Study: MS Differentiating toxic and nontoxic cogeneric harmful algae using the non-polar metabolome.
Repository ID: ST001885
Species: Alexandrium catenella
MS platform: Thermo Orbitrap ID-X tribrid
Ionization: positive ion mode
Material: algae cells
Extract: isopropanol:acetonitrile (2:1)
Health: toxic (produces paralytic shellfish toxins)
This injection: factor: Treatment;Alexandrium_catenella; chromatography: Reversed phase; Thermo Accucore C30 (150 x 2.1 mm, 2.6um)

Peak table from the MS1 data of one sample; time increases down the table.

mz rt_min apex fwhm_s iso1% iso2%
778.562 4.49 3.7e5 3 48 -
593.525 4.50 1.1e6 5 40 10
590.476 4.50 9.7e5 3 33 -
285.242 4.50 5.7e5 2 - -
638.583 4.50 5.6e5 4 48 -
338.342 4.50 5.4e5 4 17 -
1103.670 4.50 4.2e5 4 57 -
1099.675 4.51 7.6e5 6 64 32
922.677 4.51 3.7e5 4 46 -
1225.975 4.51 3.5e5 3 - -
568.494 4.52 3.8e6 5 39 10
609.449 4.52 1.5e6 4 47 -
369.352 4.52 1.1e6 6 - -
657.520 4.52 6.4e5 6 61 -
651.439 4.53 1.0e6 7 40 14
595.472 4.53 9.4e5 5 - -
1221.924 4.53 7.1e5 5 97 41
850.617 4.54 3.1e6 4 48 13
1247.940 4.54 2.5e6 6 78 47
720.562 4.54 2.4e6 4 40 10
613.483 4.54 1.8e6 4 50 16
725.517 4.54 6.4e5 3 48 21
1463.093 4.54 4.0e5 3 92 42
1060.802 4.56 6.5e5 6 76 33
660.577 4.56 5.2e5 4 - -
854.650 4.56 4.0e5 4 68 -
691.523 4.57 4.3e5 5 67 -
750.586 4.57 4.1e5 4 37 -
173.449 4.57 3.9e5 6 - -
1102.849 4.58 3.5e5 3 65 -
756.598 4.59 1.5e6 5 52 13
594.528 4.59 4.8e5 2 - -
625.552 4.59 4.3e5 6 37 -
774.609 4.60 1.9e6 4 43 10
694.573 4.60 1.6e6 6 50 11
750.636 4.60 5.0e5 5 44 22
667.598 4.60 4.7e5 5 56 -
780.635 4.60 4.7e5 7 53 -
1364.008 4.60 4.1e5 4 82 43
610.184 4.61 1.6e6 4 46 29
